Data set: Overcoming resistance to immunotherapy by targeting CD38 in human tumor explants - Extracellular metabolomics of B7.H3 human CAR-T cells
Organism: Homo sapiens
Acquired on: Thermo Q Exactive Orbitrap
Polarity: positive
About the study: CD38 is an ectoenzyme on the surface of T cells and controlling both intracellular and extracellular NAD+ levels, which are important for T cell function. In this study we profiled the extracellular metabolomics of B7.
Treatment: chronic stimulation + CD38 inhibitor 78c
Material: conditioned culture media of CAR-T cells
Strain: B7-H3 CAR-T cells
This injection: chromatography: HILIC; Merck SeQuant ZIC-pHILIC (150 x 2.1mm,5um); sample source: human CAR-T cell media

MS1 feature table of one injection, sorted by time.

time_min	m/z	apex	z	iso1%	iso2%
2.50	85.040	3.2e5	-	-	-
2.50	220.082	2.5e5	-	-	-
2.52	222.053	1.4e6	-	-	-
2.52	198.053	1.2e6	-	-	-
2.52	213.123	1.2e6	1	12	-
2.54	276.196	2.6e5	-	-	-
2.54	243.106	2.1e5	-	-	-
2.56	138.091	6.2e5	-	-	-
2.56	222.040	2.9e5	-	-	-
2.60	197.104	2.7e5	-	-	-
2.61	239.103	3.4e5	-	-	-
2.61	243.088	2.1e5	-	-	-
2.63	76.039	7.9e5	-	-	-
2.63	116.017	7.0e5	-	-	-
2.63	182.081	5.7e5	-	-	-
2.63	173.137	3.8e5	-	-	-
2.63	271.042	3.0e5	-	-	-
2.63	229.199	2.7e5	-	-	-
2.63	157.072	2.2e5	-	-	-
2.63	102.066	2.0e5	-	-	-
2.65	169.097	1.7e6	-	-	-
2.65	183.113	9.1e5	-	-	-
2.65	260.186	5.2e5	-	-	-
2.65	280.101	3.0e5	-	-	-
2.65	230.066	2.3e5	-	-	-
2.65	113.035	2.1e5	-	-	-
2.65	304.139	2.0e5	-	-	-
2.67	130.086	1.5e6	-	-	-
2.67	100.076	9.6e5	-	-	-
2.67	133.086	7.6e5	-	-	-
2.67	242.284	5.1e5	-	-	-
2.67	110.060	4.2e5	-	-	-
2.67	182.045	3.3e5	-	-	-
2.67	137.107	2.3e5	-	-	-
2.67	107.070	2.1e5	-	-	-
2.69	197.092	6.7e5	-	-	-
2.69	139.050	4.1e5	-	-	-
2.69	147.055	4.0e5	-	-	-
2.69	156.058	3.4e5	-	-	-
2.71	89.060	2.0e6	-	-	-
2.71	153.066	6.9e5	-	-	-
2.71	188.128	3.9e5	-	-	-
2.71	256.082	2.9e5	-	-	-
2.71	189.053	2.4e5	-	-	-
2.73	170.045	2.1e6	1	10	-
2.73	199.144	6.2e5	-	-	-
2.73	206.139	5.7e5	-	-	-
2.73	110.024	3.4e5	-	-	-
2.73	251.103	3.3e5	-	-	-
2.73	228.087	3.3e5	-	-	-
2.73	158.070	3.0e5	-	-	-
2.73	239.049	2.8e5	-	-	-
2.73	198.076	2.8e5	-	-	-
2.73	112.076	2.4e5	-	-	-
2.73	146.081	2.1e5	-	-	-
2.75	185.129	6.6e5	-	-	-
2.75	298.097	6.5e5	-	-	-
2.75	167.095	4.6e5	-	-	-
2.75	184.084	3.2e5	-	-	-
2.75	283.092	2.4e5	-	-	-
2.77	146.045	5.8e5	-	-	-
2.77	323.106	3.5e5	-	-	-
2.79	211.108	1.9e6	1	11	-
2.79	101.071	1.2e6	-	-	-
2.79	202.108	7.5e5	-	-	-
2.79	228.048	6.7e5	-	-	-
2.79	455.114	4.0e5	-	-	-
2.81	215.103	1.0e6	-	-	-
2.81	187.060	5.8e5	-	-	-
2.81	166.092	5.1e5	-	-	-
2.81	221.092	4.7e5	-	-	-
2.81	166.104	4.3e5	-	-	-
2.83	188.056	1.6e6	1	8	-
2.83	206.066	8.4e5	-	-	-
2.83	139.039	7.3e5	-	-	-
2.83	161.071	6.0e5	-	-	-
2.83	266.114	3.6e5	-	-	-
2.83	168.102	3.0e5	-	-	-
2.83	124.039	2.6e5	-	-	-
2.83	210.076	2.1e5	-	-	-
2.83	235.108	2.0e5	-	-	-
2.85	98.071	2.2e6	-	-	-
2.85	137.082	2.1e6	-	-	-
2.85	181.109	1.1e6	-	-	-
2.85	163.098	8.6e5	-	-	-
2.85	162.103	8.3e5	-	-	-
2.85	157.170	8.1e5	-	-	-
2.85	193.109	7.8e5	-	-	-
2.85	170.093	7.6e5	-	-	-
2.85	149.082	6.9e5	-	-	-
2.85	225.087	6.9e5	-	-	-
2.85	175.098	6.3e5	-	-	-
2.85	123.067	6.0e5	-	-	-
2.85	191.093	5.7e5	-	-	-
2.85	206.103	5.4e5	-	-	-
2.85	165.077	5.3e5	-	-	-
2.85	150.103	5.1e5	-	-	-
2.85	145.097	5.1e5	-	-	-
2.85	176.093	4.8e5	-	-	-
2.85	205.109	4.7e5	-	-	-
2.85	220.119	4.4e5	-	-	-
2.85	194.104	4.4e5	-	-	-
2.85	141.077	4.3e5	-	-	-
2.85	131.082	3.9e5	-	-	-
2.85	208.120	3.8e5	-	-	-
2.85	166.089	3.7e5	-	-	-
2.85	161.082	3.5e5	-	-	-
2.85	211.119	3.3e5	-	-	-
2.85	189.114	3.0e5	-	-	-
2.85	262.129	3.0e5	-	-	-
2.85	217.120	2.9e5	-	-	-
2.85	142.061	2.8e5	-	-	-
2.85	87.055	2.7e5	-	-	-
2.85	146.092	2.5e5	-	-	-
2.85	243.134	2.4e5	-	-	-
2.85	219.124	2.2e5	-	-	-
2.85	125.090	2.2e5	-	-	-
2.85	166.041	2.1e5	-	-	-
2.85	231.135	2.1e5	-	-	-
2.87	156.071	3.0e5	-	-	-
2.89	157.061	1.0e6	-	-	-
2.89	168.138	5.6e5	-	-	-
2.89	107.060	4.6e5	-	-	-
2.89	156.059	4.1e5	-	-	-
2.89	174.022	2.5e5	-	-	-
2.91	202.180	2.2e6	-	-	-
2.91	137.071	2.1e6	-	-	-
2.91	110.071	1.6e6	-	-	-
2.91	182.093	1.3e6	-	-	-
2.91	195.077	1.2e6	-	-	-
2.91	158.118	1.0e6	-	-	-
2.91	232.082	9.9e5	-	-	-
2.91	138.055	9.5e5	-	-	-
2.91	252.108	2.9e5	-	-	-
2.91	143.045	2.6e5	-	-	-
2.91	209.013	2.1e5	-	-	-
2.91	214.180	2.0e5	-	-	-
2.93	248.103	4.3e5	-	-	-
2.93	273.108	3.3e5	-	-	-
2.93	244.082	2.7e5	-	-	-
2.93	212.128	2.2e5	-	-	-
2.95	128.051	2.2e6	-	-	-
2.95	120.066	9.0e5	-	-	-
2.95	201.124	8.2e5	-	-	-
2.95	235.119	4.5e5	-	-	-
2.95	257.059	3.0e5	-	-	-
2.95	153.102	2.7e5	-	-	-
2.95	279.091	2.6e5	-	-	-
2.95	89.071	2.1e5	-	-	-
2.97	123.049	1.5e6	-	-	-
2.97	124.052	1.4e6	-	-	-
2.97	74.060	1.1e6	-	-	-
2.97	226.108	5.8e5	-	-	-
2.97	127.055	5.2e5	-	-	-
2.97	172.006	4.4e5	-	-	-
2.97	84.044	3.9e5	-	-	-
2.97	245.101	3.4e5	-	-	-
2.97	118.050	3.0e5	-	-	-
2.97	237.135	2.7e5	-	-	-
2.97	203.184	2.4e5	-	-	-
2.97	227.055	2.3e5	-	-	-
2.97	297.154	2.1e5	-	-	-
2.98	180.066	1.7e6	1	13	-
2.98	227.066	1.5e6	-	-	-
2.98	146.060	1.3e6	-	-	-
2.98	105.034	1.2e6	-	-	-
2.98	118.065	1.2e6	-	-	-
2.98	231.098	7.9e5	-	-	-
2.98	242.223	7.7e5	-	-	-
2.98	314.181	5.8e5	-	-	-
2.98	120.048	2.6e5	-	-	-
2.98	224.030	2.4e5	-	-	-
2.98	254.175	2.0e5	-	-	-
3.00	174.055	5.4e5	-	-	-
3.00	84.064	3.4e5	-	-	-
3.00	159.077	3.3e5	-	-	-
3.00	244.095	3.0e5	-	-	-
3.02	80.049	3.8e5	-	-	-
3.04	203.082	3.5e5	-	-	-
3.04	264.134	2.8e5	-	-	-
3.06	119.061	1.5e6	-	-	-
3.06	164.082	1.4e6	-	-	-
3.06	123.092	1.2e6	-	-	-
3.06	123.061	1.1e6	-	-	-
3.06	199.108	5.9e5	-	-	-
3.06	123.047	5.1e5	-	-	-
3.06	126.074	4.8e5	-	-	-
3.06	79.042	4.3e5	-	-	-
3.06	207.088	3.4e5	-	-	-
3.06	447.120	2.9e5	-	-	-
3.06	187.098	2.7e5	-	-	-
3.06	140.071	2.5e5	-	-	-
3.06	187.054	2.1e5	-	-	-
3.08	201.087	1.1e6	-	-	-
3.08	215.139	1.0e6	-	-	-
3.08	125.060	8.1e5	-	-	-
3.08	241.118	4.0e5	-	-	-
3.08	290.069	3.8e5	-	-	-
3.08	146.154	2.2e5	-	-	-
3.10	228.098	2.4e5	-	-	-
3.10	115.050	2.4e5	-	-	-
3.10	294.108	2.0e5	-	-	-
3.12	150.058	3.8e5	-	-	-
3.12	211.071	3.6e5	-	-	-
3.12	168.090	2.9e5	-	-	-
3.12	276.144	2.1e5	-	-	-
3.14	213.087	2.1e6	-	-	-
3.14	85.076	8.4e5	-	-	-
3.14	220.108	7.6e5	-	-	-
3.14	229.155	6.2e5	-	-	-
3.14	121.069	4.5e5	-	-	-
3.14	103.087	3.9e5	-	-	-
3.14	191.053	3.5e5	-	-	-
3.14	528.202	3.1e5	-	-	-
3.14	303.145	2.6e5	-	-	-
3.14	265.129	2.2e5	-	-	-
3.16	228.269	1.3e6	-	-	-
3.16	141.102	7.8e5	-	-	-
3.16	247.108	4.9e5	-	-	-
3.16	205.097	3.5e5	-	-	-
3.16	142.069	2.5e5	-	-	-
3.16	288.108	2.3e5	-	-	-
3.16	180.087	2.0e5	-	-	-
3.18	234.097	6.6e5	-	-	-
3.18	330.166	5.0e5	-	-	-
3.18	166.092	4.0e5	-	-	-
3.18	269.100	3.3e5	-	-	-
3.18	166.104	3.1e5	-	-	-
3.18	176.118	2.7e5	-	-	-
3.18	319.129	2.0e5	-	-	-
3.20	200.056	1.9e6	1	11	-
3.20	144.982	1.8e6	-	-	-
3.20	146.980	9.4e5	-	-	-
3.20	399.027	6.9e5	1	20	-
3.20	264.108	6.0e5	-	-	-
3.20	174.076	4.8e5	-	-	-
3.20	216.087	3.8e5	-	-	-
3.20	253.082	3.6e5	-	-	-
3.20	218.083	3.4e5	-	-	-
3.20	244.154	3.1e5	-	-	-
3.20	198.076	2.9e5	-	-	-
3.20	254.114	2.8e5	-	-	-
3.20	299.070	2.2e5	-	-	-
3.22	168.066	1.3e6	-	-	-
3.22	245.113	8.4e5	-	-	-
3.22	313.103	6.5e5	-	-	-
3.22	148.087	5.5e5	-	-	-
3.22	150.055	5.5e5	-	-	-
3.22	246.097	5.4e5	-	-	-
3.22	171.149	4.3e5	-	-	-
3.22	216.050	4.1e5	-	-	-
3.22	238.107	4.1e5	-	-	-
3.22	248.113	4.0e5	-	-	-
3.22	322.140	3.9e5	-	-	-
3.22	296.060	3.2e5	-	-	-
3.22	178.071	3.0e5	-	-	-
3.22	218.066	3.0e5	-	-	-
3.22	229.272	2.5e5	-	-	-
3.22	270.091	2.0e5	-	-	-
3.24	188.080	1.2e6	-	-	-
3.24	235.060	3.5e5	-	-	-
3.24	200.092	2.6e5	-	-	-
3.25	166.105	4.1e5	-	-	-
3.27	230.103	3.5e5	-	-	-
3.27	295.140	2.4e5	-	-	-
3.29	253.128	4.8e5	-	-	-
3.29	270.155	3.6e5	-	-	-
3.29	250.093	3.0e5	-	-	-
3.29	164.067	2.2e5	-	-	-
3.31	187.072	1.9e6	1	10	23
3.31	172.061	7.6e5	-	-	-
3.31	140.071	6.5e5	-	-	-
3.31	266.139	3.9e5	-	-	-
3.35	259.129	1.5e6	1	12	-
3.35	158.093	8.5e5	-	-	-
3.35	280.129	6.2e5	-	-	-
3.35	290.102	4.5e5	-	-	-
3.35	266.102	3.8e5	-	-	-
3.35	205.082	3.0e5	-	-	-
3.37	197.104	7.5e5	-	-	-
3.37	246.134	4.3e5	-	-	-
3.39	142.050	1.7e6	-	-	-
3.39	194.093	5.9e5	-	-	-
3.39	301.103	3.4e5	-	-	-
3.39	302.123	2.7e5	-	-	-
3.41	204.123	2.1e6	1	11	-
3.41	137.082	1.7e6	-	-	-
3.41	170.045	6.1e5	-	-	-
3.41	288.119	4.4e5	-	-	-
3.43	88.076	2.0e6	-	-	-
3.43	196.108	4.3e5	-	-	-
3.43	255.098	4.3e5	-	-	-
3.43	121.076	3.5e5	-	-	-
3.43	195.059	3.0e5	-	-	-
3.43	185.056	2.5e5	-	-	-
3.45	265.118	5.3e5	-	-	-
3.45	326.125	4.8e5	-	-	-
3.45	127.080	4.6e5	-	-	-
3.45	245.150	4.3e5	-	-	-
3.45	120.056	2.8e5	-	-	-
3.45	217.071	2.0e5	-	-	-
3.47	272.060	5.9e5	-	-	-
3.47	154.086	2.9e5	-	-	-
3.47	160.133	2.7e5	-	-	-
3.49	343.131	3.6e5	-	-	-
3.49	216.069	3.3e5	-	-	-
3.49	277.016	3.0e5	-	-	-
3.49	274.092	2.9e5	-	-	-
3.49	228.087	2.1e5	-	-	-
3.51	268.118	5.5e5	-	-	-
3.51	127.126	4.6e5	-	-	-
3.51	258.097	3.7e5	-	-	-
3.51	285.125	2.4e5	-	-	-
3.53	127.081	1.8e6	-	-	-
3.53	221.103	1.1e6	1	12	-
3.53	257.113	7.8e5	-	-	-
3.53	129.091	5.9e5	-	-	-
3.53	165.066	5.5e5	-	-	-
3.53	144.066	4.5e5	-	-	-
3.53	127.070	4.0e5	-	-	-
3.53	115.123	2.3e5	-	-	-
3.55	207.074	1.8e6	1	9	-
3.55	201.087	1.4e6	1	12	-
3.55	127.093	8.9e5	-	-	-
3.55	233.092	3.7e5	-	-	-
3.55	142.086	3.5e5	-	-	-
3.55	127.078	3.5e5	-	-	-
3.55	120.068	2.6e5	-	-	-
3.55	127.076	2.6e5	-	-	-
3.55	129.102	2.2e5	-	-	-
3.55	203.075	2.1e5	-	-	-
3.55	281.005	2.1e5	-	-	-
3.57	222.097	1.0e6	-	-	-
3.57	289.103	5.3e5	-	-	-
3.57	188.092	4.3e5	-	-	-
3.57	186.089	3.3e5	-	-	-
3.57	286.104	3.2e5	-	-	-
3.57	224.103	3.0e5	-	-	-
3.57	268.082	2.3e5	-	-	-
3.57	184.133	2.1e5	-	-	-
3.59	229.118	1.6e6	1	12	-
3.59	377.146	1.0e6	-	-	-
3.59	171.094	7.8e5	-	-	-
3.59	150.103	6.1e5	-	-	-
3.59	145.072	6.1e5	-	-	-
3.59	117.066	6.0e5	-	-	-
3.59	123.067	5.9e5	-	-	-
3.59	155.093	5.8e5	-	-	-
3.59	102.066	5.4e5	-	-	-
3.59	150.066	4.5e5	-	-	-
3.59	187.225	4.2e5	-	-	-
3.59	205.064	3.5e5	-	-	-
3.59	89.071	2.9e5	-	-	-
3.59	153.114	2.5e5	-	-	-
3.59	183.088	2.3e5	-	-	-
3.59	195.088	2.3e5	-	-	-
3.59	177.077	2.1e5	-	-	-
3.61	184.061	1.3e6	1	12	-
3.61	137.046	1.2e6	-	-	-
3.61	120.044	4.3e5	-	-	-
3.61	185.085	2.9e5	-	-	-
3.61	96.068	2.4e5	-	-	-
3.61	251.055	2.4e5	-	-	-
3.61	305.085	2.3e5	-	-	-
3.61	376.142	2.1e5	-	-	-
3.61	204.066	2.0e5	-	-	-
3.62	202.071	2.1e6	-	-	-
3.62	242.114	1.6e6	1	12	-
3.62	127.083	1.6e6	-	-	-
3.62	127.048	6.2e5	-	-	-
3.62	154.061	5.6e5	-	-	-
3.62	127.097	3.3e5	-	-	-
3.62	227.055	2.6e5	-	-	-
3.62	177.066	2.5e5	-	-	-
3.64	128.084	2.0e6	1	8	-
3.64	170.073	1.5e6	-	-	-
3.64	187.060	1.3e6	-	-	-
3.64	86.060	9.1e5	-	-	-
3.64	182.045	6.5e5	-	-	-
3.64	155.045	5.5e5	-	-	-
3.64	378.149	2.6e5	-	-	-
3.64	206.093	2.5e5	-	-	-
3.64	73.040	2.2e5	-	-	-
3.66	128.954	9.6e5	-	-	-
3.66	245.066	7.8e5	-	-	-
3.66	169.050	3.9e5	-	-	-
3.66	106.065	2.1e5	-	-	-
3.66	362.152	2.1e5	-	-	-
3.68	137.046	1.1e6	-	-	-
3.68	285.108	4.7e5	1	30	-
3.68	138.019	3.1e5	-	-	-
3.68	193.002	2.3e5	-	-	-
3.70	199.080	2.2e6	-	-	-
3.70	195.077	1.3e6	-	-	-
3.70	145.072	1.2e6	-	-	-
3.70	170.087	1.2e6	-	-	-
3.70	170.071	7.8e5	-	-	-
3.70	118.123	7.7e5	-	-	-
3.70	273.059	6.6e5	-	-	-
3.70	283.104	5.5e5	-	-	-
